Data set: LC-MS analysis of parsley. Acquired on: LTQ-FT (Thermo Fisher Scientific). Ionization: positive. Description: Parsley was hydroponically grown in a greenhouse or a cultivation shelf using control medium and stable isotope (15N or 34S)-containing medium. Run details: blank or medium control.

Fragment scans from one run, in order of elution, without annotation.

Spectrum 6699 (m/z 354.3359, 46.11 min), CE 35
m/z (Th),RelativeIntensity
102.114,2
152.107,2
174.099,1
188.971,3
195.996,1
197.233,2
208.081,1
220.228,1
222.147,1
223.143,1
242.206,2
243.284,1
244.984,2
252.018,2
268.075,2
280.315,3
294.242,3
305.106,2
308.318,7
309.299,6
311.190,1
312.782,20
314.180,4
324.316,2
327.828,3
333.948,1
336.262,100
337.366,19
338.120,3
339.086,1
344.857,7

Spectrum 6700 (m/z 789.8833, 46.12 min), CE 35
m/z (Th),RelativeIntensity
265.217,24
277.146,32
557.974,21
615.511,28
699.727,28
704.864,34
712.519,8
725.493,99
728.529,28
740.015,42
743.939,35
746.125,10
751.981,100
759.952,29
765.009,16
770.773,43
772.230,67
775.852,35

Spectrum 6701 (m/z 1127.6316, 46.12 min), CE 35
m/z (Th),RelativeIntensity
789.463,100
891.757,65

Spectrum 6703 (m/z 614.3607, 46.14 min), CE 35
m/z (Th),RelativeIntensity
223.153,2
281.000,4
287.218,15
290.993,6
302.238,10
307.287,10
315.681,2
358.131,5
379.259,3
391.200,6
407.457,4
421.195,2
445.176,4
459.385,8
464.223,5
492.546,6
498.555,15
509.215,17
521.114,7
523.813,2
553.116,4
554.844,3
558.983,2
560.040,4
568.202,30
569.439,7
570.347,4
572.654,6
578.045,42
579.021,2
593.036,11
595.733,28
596.482,100
597.386,6
604.691,8
605.529,20

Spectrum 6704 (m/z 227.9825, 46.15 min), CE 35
m/z (Th),RelativeIntensity
85.040,1
95.064,1
143.165,1
168.916,2
181.167,1
182.069,2
184.225,1
186.875,100
200.129,1
210.200,12
211.093,2

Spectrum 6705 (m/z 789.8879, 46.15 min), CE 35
m/z (Th),RelativeIntensity
309.319,3
423.331,4
525.997,6
613.218,26
642.232,9
684.144,4
687.898,5
708.681,24
753.634,8
763.637,8
765.019,16
771.411,18
772.353,100

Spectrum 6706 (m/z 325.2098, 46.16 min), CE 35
m/z (Th),RelativeIntensity
212.073,4
213.233,5
268.171,100
269.170,97
283.717,1
307.139,8

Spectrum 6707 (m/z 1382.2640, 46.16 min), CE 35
m/z (Th),RelativeIntensity
457.762,29
1101.053,100
1151.712,23
1180.359,86
1186.410,47
1334.616,26
1335.651,13
1359.989,79

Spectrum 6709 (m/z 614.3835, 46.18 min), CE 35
m/z (Th),RelativeIntensity
215.169,15
227.251,9
229.212,6
265.297,15
309.133,6
341.217,16
356.328,9
359.267,8
371.056,7
373.140,8
434.247,17
447.684,15
463.286,24
464.430,7
497.093,7
500.043,7
507.458,5
508.513,12
509.266,29
520.123,7
521.347,25
524.003,6
539.618,7
540.250,16
548.465,11
560.459,7
566.716,15
567.700,5
568.892,18
570.084,5
570.786,24
571.703,12
572.803,10
577.404,12
596.095,79
597.088,100

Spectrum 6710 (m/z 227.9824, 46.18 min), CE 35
m/z (Th),RelativeIntensity
83.006,1
115.928,1
157.130,1
158.002,1
186.950,100
200.131,3
207.036,2
210.220,6
211.108,2

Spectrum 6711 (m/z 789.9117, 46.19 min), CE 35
m/z (Th),RelativeIntensity
329.288,80
355.184,33
389.671,57
545.130,52
605.348,26
636.010,52
682.038,30
726.612,29
727.732,46
735.165,17
743.829,30
745.572,12
752.040,69
754.240,12
757.951,100
771.034,12
772.501,26
786.575,62
789.919,47

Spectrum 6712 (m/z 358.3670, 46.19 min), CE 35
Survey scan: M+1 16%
m/z (Th),RelativeIntensity
102.096,24
106.071,100
140.819,4
157.040,4
161.031,3
167.154,4
207.134,3
208.999,3
227.134,8
230.982,11
235.172,6
239.180,9
255.177,5
269.228,6
271.166,18
273.092,8
287.333,4
292.797,4
295.128,6
298.354,36
299.265,9
301.232,15
302.265,3
306.187,3
313.272,35
316.319,6
318.021,42
319.060,9
322.672,12
324.348,6
327.232,3
331.238,26
335.087,4
337.340,5
338.777,9
350.187,7

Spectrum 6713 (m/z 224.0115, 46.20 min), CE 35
m/z (Th),RelativeIntensity
84.095,2
121.031,2
123.134,2
130.875,1
139.133,2
140.078,2
149.041,3
152.025,7
153.022,12
154.018,3
163.149,1
164.095,3
165.105,2
166.094,1
167.096,2
177.157,4
178.187,2
182.984,100
187.112,1
194.078,3
196.084,4
200.791,8
203.250,4
204.242,2
205.120,4
206.191,10
207.107,19
208.128,13
209.063,3
214.188,1

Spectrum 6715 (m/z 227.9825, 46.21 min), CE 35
m/z (Th),RelativeIntensity
109.062,1
148.880,2
167.125,1
170.136,1
181.910,1
184.935,2
186.963,100
199.902,5
207.064,1
209.192,2
210.159,10
210.991,1

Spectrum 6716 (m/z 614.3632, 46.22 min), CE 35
m/z (Th),RelativeIntensity
222.000,11
245.134,10
273.039,11
288.091,11
302.189,10
307.801,9
311.092,6
330.223,10
331.276,8
332.377,11
385.260,8
427.835,15
448.460,6
464.418,6
489.098,10
509.308,8
517.025,6
518.303,27
521.252,7
527.436,17
530.984,16
533.917,13
550.831,18
554.805,32
556.714,19
568.040,54
570.746,14
572.736,15
577.305,10
578.063,41
579.146,13
585.492,6
594.390,37
595.967,98
596.752,100
597.424,98

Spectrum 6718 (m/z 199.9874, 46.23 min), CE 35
m/z (Th),RelativeIntensity
158.897,100
182.103,2

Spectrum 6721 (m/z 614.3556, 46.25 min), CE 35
m/z (Th),RelativeIntensity
205.107,18
222.186,15
223.172,18
234.844,7
243.052,22
265.129,10
269.153,12
273.029,6
329.271,16
333.239,21
337.201,6
339.267,14
404.085,7
407.684,10
416.205,14
426.149,20
442.393,11
459.499,18
463.392,6
488.393,17
500.751,12
534.190,15
539.179,17
544.396,13
550.367,20
551.772,16
557.094,28
569.386,45
571.065,21
574.233,18
578.950,10
583.661,22
587.519,30
596.033,100
597.060,59
606.016,14

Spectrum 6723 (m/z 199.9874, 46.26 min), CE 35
m/z (Th),RelativeIntensity
158.871,100
176.855,1
182.091,2

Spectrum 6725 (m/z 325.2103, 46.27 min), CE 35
m/z (Th),RelativeIntensity
212.016,4
213.122,2
268.189,100
269.188,89
278.880,1
283.808,2
289.182,2
296.709,1
307.301,7

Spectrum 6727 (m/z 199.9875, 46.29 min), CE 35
m/z (Th),RelativeIntensity
158.917,100
181.089,1
182.047,3

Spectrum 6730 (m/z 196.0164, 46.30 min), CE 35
m/z (Th),RelativeIntensity
107.120,1
109.842,3
114.141,2
121.016,2
124.081,4
125.087,3
133.103,3
138.027,100
139.008,10
151.143,4
151.887,5
153.034,6
154.990,96
159.050,1
160.085,1
160.964,3
163.008,2
164.104,1
165.153,3
166.107,2
167.938,2
172.864,2
176.018,1
177.077,6
178.119,4
179.153,2
180.961,2
183.788,2

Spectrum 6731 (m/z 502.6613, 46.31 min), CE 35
m/z (Th),RelativeIntensity
146.175,2
234.192,7
247.038,4
269.276,2
274.882,2
288.239,3
301.361,16
328.205,7
358.113,3
397.850,8
416.337,12
421.474,5
422.440,8
425.144,6
428.055,11
433.663,7
455.958,11
457.322,19
458.400,27
461.261,2
466.568,11
467.551,6
474.815,5
484.432,39
485.272,100
486.695,3
493.742,2

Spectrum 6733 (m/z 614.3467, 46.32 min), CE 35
m/z (Th),RelativeIntensity
177.055,11
215.844,5
233.913,6
238.020,21
243.170,4
274.869,6
281.992,13
291.070,7
306.091,7
343.298,7
371.252,5
383.378,10
417.229,7
465.791,9
480.045,5
499.196,13
501.298,5
505.173,14
508.391,8
519.154,8
525.312,10
534.069,7
550.154,7
552.338,13
560.558,13
567.964,11
568.651,5
569.289,14
572.598,21
578.142,18
587.346,18
588.650,11
595.651,19
596.294,70
597.287,100
598.576,21

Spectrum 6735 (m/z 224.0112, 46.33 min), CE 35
m/z (Th),RelativeIntensity
128.999,2
135.056,1
138.094,3
138.980,2
152.018,10
153.074,17
153.993,4
156.056,2
165.123,4
176.950,3
177.898,1
180.093,2
181.052,5
182.955,100
188.140,2
192.815,2
195.075,8
196.052,4
200.892,9
205.049,8
206.065,10
207.127,25
208.192,6
209.154,3
210.033,4

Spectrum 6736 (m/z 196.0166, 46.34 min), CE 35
m/z (Th),RelativeIntensity
72.032,1
89.041,2
89.923,1
95.065,1
96.132,1
110.074,4
113.079,3
119.136,1
124.065,2
133.142,2
134.094,2
135.128,3
136.029,1
137.986,100
139.055,17
149.139,3
151.043,6
151.901,7
152.962,4
154.859,82
160.141,2
161.091,2
163.051,3
166.873,1
168.133,2
173.077,4
174.199,1
177.057,11
178.156,20
179.162,2
181.214,1
182.121,1
187.086,1

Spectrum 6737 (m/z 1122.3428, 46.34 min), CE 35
m/z (Th),RelativeIntensity
338.414,2
414.235,2
645.747,3
646.416,6
666.138,4
678.165,4
687.012,2
745.915,2
766.088,2
767.086,4
778.181,21
779.330,16
779.992,2
786.605,1
790.135,9
791.090,2
839.234,5
857.773,4
858.429,2
869.965,3
878.228,22
879.157,16
890.118,38
891.241,4
970.093,3
990.238,100
991.343,26
1003.494,3
1098.829,6
1104.332,8

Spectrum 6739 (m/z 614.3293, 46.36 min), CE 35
m/z (Th),RelativeIntensity
174.821,6
220.821,5
263.181,9
265.153,25
281.126,13
283.143,6
288.991,10
297.238,7
308.734,19
314.957,7
326.403,5
328.377,9
355.422,8
383.420,10
391.758,7
399.298,5
404.194,6
421.139,19
429.655,14
448.431,40
464.092,15
471.005,10
479.266,19
520.043,6
520.959,16
550.211,10
551.865,6
567.928,37
572.948,6
576.897,13
578.167,17
587.189,14
589.270,10
596.267,100
597.278,64
605.783,36

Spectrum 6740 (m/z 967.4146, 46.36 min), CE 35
m/z (Th),RelativeIntensity
463.522,24
534.625,48
769.510,100
831.046,5
864.278,25
887.695,56
892.751,26
938.849,35
943.717,45
946.953,64
948.747,10
949.392,76

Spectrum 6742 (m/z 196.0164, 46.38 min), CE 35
m/z (Th),RelativeIntensity
85.032,1
88.965,3
94.003,1
95.102,2
107.911,2
110.135,2
111.008,2
113.016,3
114.122,1
121.844,1
123.996,7
133.033,4
138.057,100
139.087,14
149.093,2
150.028,3
151.090,8
151.948,12
153.111,9
154.933,99
167.101,4
167.994,3
168.799,1
172.894,4
175.906,2
177.063,6
178.069,14
179.115,2
184.223,9
187.036,3

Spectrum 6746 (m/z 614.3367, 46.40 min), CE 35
m/z (Th),RelativeIntensity
267.101,5
301.865,4
330.218,5
353.887,11
359.180,9
367.370,6
374.323,10
404.128,6
423.409,8
430.275,7
433.374,13
457.202,4
459.447,6
461.278,6
478.141,10
499.877,7
509.765,4
518.084,8
521.250,38
526.974,4
548.419,8
551.321,22
558.880,9
563.144,44
563.766,6
567.583,5
568.248,21
570.015,11
572.655,16
576.557,5
577.975,11
586.727,11
590.619,7
594.808,9
596.115,100
597.129,32
